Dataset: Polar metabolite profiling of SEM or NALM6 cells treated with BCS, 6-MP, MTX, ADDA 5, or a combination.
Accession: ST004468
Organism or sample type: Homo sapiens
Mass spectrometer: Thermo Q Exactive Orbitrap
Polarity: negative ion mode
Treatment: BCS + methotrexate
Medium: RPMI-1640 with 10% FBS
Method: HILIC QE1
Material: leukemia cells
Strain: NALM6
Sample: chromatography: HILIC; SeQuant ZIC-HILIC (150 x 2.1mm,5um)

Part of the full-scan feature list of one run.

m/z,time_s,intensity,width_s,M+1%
553.005,339,9.8e5,5,-
351.012,339,9.7e5,6,18
148.033,339,9.4e5,29,-
350.993,339,9.0e5,3,-
189.004,339,8.9e5,10,-
384.976,339,8.7e5,16,14
321.047,339,6.2e5,4,-
319.004,339,6.1e5,5,-
394.987,339,6.0e5,12,-
254.016,339,5.9e5,3,-
557.019,339,5.8e5,10,-
112.004,339,5.1e5,26,-
428.933,339,5.0e5,5,-
242.176,339,4.3e5,4,-
259.046,339,4.2e5,11,-
381.031,339,4.1e5,5,-
210.983,339,4.1e5,18,-
263.041,339,4.0e5,5,-
394.931,339,3.8e5,10,-
135.030,340,3.4e6,48,-
391.034,342,6.5e6,8,13
228.013,342,6.3e6,3,12
383.048,342,3.0e6,3,13
226.997,342,2.4e6,3,-
272.003,342,2.3e6,3,-
390.037,342,1.6e6,8,-
350.009,342,1.1e6,8,-
364.053,342,1.0e6,3,-
260.993,342,9.9e5,8,-
229.987,342,8.1e5,8,-
228.994,342,7.1e5,3,-
330.047,342,5.1e5,7,-
349.014,345,6.1e5,8,-
276.988,350,1.2e6,8,-
316.040,350,8.3e5,8,-
167.994,350,7.6e5,10,-
295.886,350,3.7e5,10,-
116.072,352,4.1e6,22,5
122.086,352,3.0e6,22,-
141.017,352,1.1e6,8,-
349.014,352,7.4e5,4,-
232.975,352,7.0e5,3,-
355.053,353,5.2e6,6,11
154.999,353,3.7e6,32,10
337.042,353,3.5e6,7,12
217.021,353,1.4e6,10,-
780.949,353,8.0e5,6,-
458.903,353,6.7e5,9,45
212.075,353,3.4e5,10,-
75.009,355,6.3e6,6,-
163.025,355,4.9e6,19,7
363.038,355,3.1e6,5,11
177.041,355,3.0e6,72,-
245.031,355,1.9e6,8,9
120.070,355,1.9e6,14,-
277.009,355,1.4e6,9,-
384.961,355,1.2e6,5,19
728.993,355,9.6e5,8,-
362.042,355,7.0e5,8,-
111.020,355,5.2e5,46,-
527.026,355,4.8e5,4,-
509.015,355,3.7e5,5,-
229.016,356,9.4e5,8,-
105.019,356,4.4e6,10,-
142.015,356,1.8e6,37,-
287.042,356,1.4e6,4,17
333.047,356,1.2e6,3,30
432.061,356,1.0e6,4,-
377.054,356,9.7e5,6,-
348.030,356,6.4e5,5,-
236.005,356,5.8e5,2,-
249.026,356,5.5e5,7,-
557.019,356,5.5e5,6,40
385.090,356,5.2e5,7,-
571.016,356,5.2e5,4,-
273.074,356,5.0e5,4,-
280.069,356,4.9e5,3,-
453.045,356,4.9e5,3,-
425.989,356,4.8e5,6,-
465.070,356,4.6e5,4,-
235.046,356,4.4e5,4,-
271.058,356,4.4e5,5,-
315.037,356,4.4e5,4,-
286.057,356,4.1e5,5,-
269.078,356,4.0e5,5,-
423.999,356,4.0e5,3,-
276.045,356,3.5e5,5,-
269.040,360,7.0e6,3,15
138.020,360,5.3e6,16,-
157.026,360,5.2e6,14,-
333.019,360,4.8e6,11,17
493.065,360,4.8e6,3,15
113.036,360,4.8e6,14,-
321.001,360,4.7e6,3,-
159.011,360,4.6e6,8,-
175.025,360,4.5e6,13,-
275.022,360,4.5e6,3,7
304.068,360,4.5e6,3,13
123.999,360,4.3e6,14,-
350.994,360,4.3e6,3,11
119.035,360,4.2e6,14,-
289.030,360,3.9e6,4,23
161.009,360,3.7e6,10,-
307.004,360,3.6e6,3,18
293.052,360,3.6e6,11,13
452.042,360,3.5e6,3,-
127.004,360,3.4e6,21,-
155.993,360,2.7e6,13,-
207.051,360,2.7e6,21,-
291.009,360,2.7e6,4,14
274.057,360,2.7e6,3,-
291.036,360,2.6e6,4,-
71.014,360,2.6e6,19,-
247.046,360,2.5e6,3,-
300.019,360,2.5e6,4,13
120.999,360,2.5e6,13,-
245.972,360,2.4e6,3,-
255.063,360,2.4e6,4,14
378.989,360,2.4e6,3,17
117.019,360,2.4e6,35,-
505.003,360,2.4e6,3,23
146.046,360,2.3e6,14,-
277.038,360,2.3e6,4,-
407.065,360,2.3e6,4,-
188.025,360,2.2e6,11,-
265.057,360,2.2e6,5,13
303.036,360,2.2e6,11,-
245.031,360,2.1e6,3,-
361.023,360,2.0e6,3,-
165.997,360,1.8e6,16,-
165.067,360,1.8e6,16,-
139.999,360,1.8e6,16,-
201.982,360,1.8e6,6,-
431.095,360,1.7e6,11,25
485.080,360,1.6e6,11,-
113.025,360,1.6e6,30,-
217.036,360,1.6e6,16,-
254.016,360,1.5e6,3,-
373.023,360,1.5e6,4,-
426.938,360,1.4e6,3,-
152.035,360,1.4e6,27,-
276.988,360,1.3e6,3,-
381.971,360,1.3e6,3,-
203.020,360,1.3e6,14,-
155.046,360,1.3e6,14,-
273.062,360,1.2e6,11,-
227.068,360,1.2e6,4,-
274.026,360,1.2e6,3,-
219.015,360,1.2e6,14,-
302.052,360,1.1e6,3,-
593.960,360,1.1e6,4,-
353.009,360,1.0e6,11,-
413.067,360,1.0e6,11,-
149.036,360,9.7e5,14,-
180.013,360,9.6e5,13,-
355.053,360,9.6e5,3,-
256.047,360,9.6e5,11,-
303.084,360,9.5e5,8,-
260.993,360,9.4e5,11,-
316.040,360,9.4e5,3,-
199.025,360,8.9e5,16,-
436.046,360,8.9e5,5,-
492.069,360,8.7e5,3,-
229.959,360,8.6e5,3,-
229.036,360,8.4e5,4,-
245.039,360,8.1e5,5,-
140.035,360,8.1e5,35,-
116.035,360,8.1e5,13,-
263.041,360,8.0e5,3,-
130.999,360,8.0e5,6,-
181.062,360,7.9e5,14,-
317.052,360,7.4e5,12,-
246.023,360,7.3e5,4,-
183.078,360,7.2e5,13,-
188.020,360,7.2e5,13,-
193.036,360,7.2e5,16,-
688.003,360,7.0e5,4,-
479.005,360,6.8e5,5,-
291.073,360,6.7e5,3,-
543.021,360,6.6e5,3,-
187.025,360,6.5e5,16,-
406.068,360,6.4e5,4,-
393.050,360,6.4e5,4,-
319.004,360,6.4e5,5,-
353.037,360,6.4e5,3,-
73.030,360,6.3e5,18,-
248.078,360,6.3e5,8,-
289.057,360,6.2e5,8,-
280.069,360,6.2e5,3,-
525.010,360,6.1e5,8,-
349.052,360,6.1e5,3,-
235.046,360,6.0e5,4,-
285.034,360,5.7e5,4,-
115.040,360,5.5e5,6,-
458.903,360,5.5e5,5,-
284.042,360,5.5e5,3,-
447.060,360,5.4e5,7,-
127.040,360,5.3e5,8,-
258.062,360,5.2e5,5,-
338.976,360,5.2e5,11,-
319.068,360,5.0e5,5,-
132.030,360,5.0e5,32,-
380.056,360,5.0e5,8,-
360.027,360,4.9e5,4,-
327.960,360,4.8e5,10,-
349.014,360,4.7e5,4,-
202.036,360,4.7e5,18,-
200.057,360,4.6e5,13,-
347.043,360,4.5e5,5,-
388.036,360,4.5e5,6,-
108.022,360,4.4e5,11,-
322.997,360,4.3e5,8,-
429.080,360,4.3e5,6,-
496.979,360,4.3e5,3,-
372.026,360,4.2e5,5,-
360.996,360,4.2e5,5,-
419.084,360,4.1e5,4,-
273.026,360,4.1e5,4,-
439.046,360,4.0e5,6,-
229.083,360,4.0e5,5,-
77.013,360,3.9e5,6,-
413.085,360,3.9e5,5,-
477.071,360,3.8e5,5,-
228.052,360,3.8e5,5,-
412.083,360,3.6e5,5,-
457.057,360,3.6e5,9,-
261.043,360,3.5e5,5,-
433.064,360,3.5e5,4,-
342.095,361,7.6e5,11,-
151.051,361,1.3e6,16,-
213.041,361,6.7e5,30,-
146.018,361,5.2e5,40,-
179.046,361,4.5e5,14,-
133.041,361,4.5e5,8,-
273.006,361,3.9e5,8,-
152.996,361,3.8e5,13,-
173.001,361,3.5e5,6,-
297.047,363,1.1e6,10,-
279.036,363,7.2e5,7,-
104.036,363,4.4e5,13,-
124.040,363,3.6e5,19,-
232.047,363,3.5e5,4,-
228.013,364,6.7e6,10,-
85.030,364,4.1e6,30,-
192.023,364,3.9e6,29,20
230.011,364,3.0e6,10,-
272.003,364,2.9e6,9,-
291.975,364,2.8e6,11,14
241.021,364,1.6e6,8,-
150.002,364,1.0e6,11,-
72.993,364,1.0e6,21,-
275.980,364,1.0e6,18,-
169.014,364,7.3e5,26,-
428.078,364,6.1e5,13,-
244.047,364,5.2e5,10,-
169.062,364,5.0e5,14,-
170.046,364,4.6e5,22,-
290.967,364,4.4e5,6,-
296.476,364,4.0e5,7,-
277.995,364,3.8e5,11,-
454.039,364,3.5e5,7,-
489.008,365,8.7e5,16,-
244.008,365,8.5e5,10,-
272.089,365,5.5e5,18,-
301.068,365,4.6e5,6,-
192.052,366,2.8e6,14,-
201.041,366,2.5e6,32,-
319.988,366,1.3e6,10,23
83.025,366,9.3e5,69,-
184.979,366,6.2e5,27,-
197.031,366,5.6e5,10,-
187.098,366,5.4e5,13,-
323.007,366,5.3e5,6,-
192.030,366,4.7e5,18,-
158.046,366,4.3e5,27,-
260.003,366,3.4e5,6,-
180.067,368,5.9e6,18,7
99.009,368,5.4e6,27,-
190.094,368,5.4e6,18,-
228.997,368,3.9e6,12,13
153.020,368,3.9e6,34,-
242.029,368,1.6e6,13,-
125.025,368,1.2e6,32,-
135.057,368,8.6e5,29,-
307.970,368,8.4e5,13,-
171.041,368,7.6e5,18,-
231.013,368,7.3e5,6,-
186.087,368,6.9e5,11,-
314.052,368,6.2e5,5,-
214.036,368,5.7e5,19,-
277.001,368,4.6e5,6,-
453.090,368,4.4e5,14,-
389.073,368,4.3e5,8,-
154.963,368,4.1e5,6,-
272.040,368,4.0e5,4,-
279.017,368,3.8e5,12,-
256.237,368,3.6e5,8,-
318.046,368,3.6e5,10,-
191.029,368,3.6e5,8,-
315.017,368,3.5e5,6,-
232.007,368,3.4e5,11,-
253.003,371,5.2e5,4,-
161.036,371,4.0e5,19,-
322.003,372,3.6e6,12,-
278.013,372,3.1e6,3,-
259.046,372,2.6e6,10,-
245.972,372,2.5e6,3,-
131.018,372,2.3e6,8,-
230.067,372,1.7e6,13,-
229.987,372,1.7e6,16,-
243.051,372,1.6e6,11,-
277.057,372,1.6e6,3,-
397.042,372,1.1e6,10,25
283.265,372,9.9e5,16,-
432.081,372,9.6e5,14,-
183.030,372,9.3e5,29,-
357.095,372,8.0e5,12,-
129.031,372,7.7e5,69,-
321.047,372,7.6e5,13,-
487.096,372,7.6e5,14,-
410.961,372,7.4e5,5,-
245.078,372,7.1e5,3,-
398.058,372,6.6e5,5,-
235.046,372,6.5e5,3,-
324.066,372,6.1e5,14,19
474.087,372,6.1e5,4,23
247.094,372,5.9e5,9,-
316.068,372,5.9e5,13,-
260.054,372,5.3e5,6,-
287.059,372,5.2e5,11,-
469.084,372,5.1e5,9,-
303.975,372,5.0e5,22,-
385.052,372,4.8e5,8,-
319.079,372,4.8e5,4,-
168.030,372,4.3e5,16,-
450.090,372,4.0e5,4,-
391.069,372,4.0e5,5,-
156.030,372,3.9e5,40,-
288.073,372,3.9e5,10,-
379.070,372,3.8e5,5,-
166.044,372,3.7e5,11,-
468.101,372,3.7e5,5,-
447.059,372,3.5e5,5,-
351.979,372,3.4e5,4,-
352.972,372,3.4e5,11,-
112.988,374,2.1e6,18,-
189.052,374,1.3e6,27,-
118.051,374,5.9e5,11,-
212.075,374,5.5e5,43,-
131.035,374,5.0e5,21,-
121.030,374,4.5e5,26,-
125.036,374,3.9e5,21,-
138.020,375,5.6e6,26,7
167.005,375,2.3e6,26,-
88.988,375,2.2e6,106,-
86.025,375,2.1e6,24,-
100.041,375,1.4e6,26,-
148.033,375,7.9e5,32,-
106.041,375,6.9e5,5,-
290.100,375,6.5e5,5,-
143.035,375,5.0e5,29,-
181.026,375,4.6e5,53,-
134.047,375,4.3e5,18,-
112.004,375,4.0e5,22,-
311.089,377,4.1e5,5,-
270.008,377,5.7e6,7,8
406.044,377,5.6e6,3,-
431.077,377,5.6e6,12,-
382.064,377,5.4e6,7,-
111.009,377,5.1e6,27,8
323.062,377,4.6e6,24,-
493.065,377,4.3e6,4,20
206.031,377,4.3e6,29,-
586.993,377,4.2e6,3,18
218.036,377,3.9e6,11,-
461.075,377,3.9e6,8,18
363.038,377,3.3e6,3,10
181.992,377,3.2e6,29,-
364.053,377,3.1e6,13,-
320.044,377,3.0e6,4,-
138.002,377,2.9e6,24,-
381.080,377,2.9e6,8,-
307.989,377,2.9e6,3,-
257.031,377,2.8e6,11,11
275.041,377,2.8e6,13,-
323.043,377,2.7e6,7,9
375.075,377,2.6e6,3,10
130.022,377,2.5e6,6,-
407.065,377,2.5e6,3,-
262.057,377,2.4e6,14,-
308.982,377,2.0e6,3,-
327.048,377,2.0e6,8,22
549.988,377,1.9e6,3,16
304.049,377,1.9e6,6,-
215.020,377,1.8e6,18,-
408.048,377,1.7e6,6,-
229.977,377,1.7e6,7,-
389.054,377,1.7e6,8,-
277.038,377,1.7e6,3,-
118.015,377,1.6e6,30,-
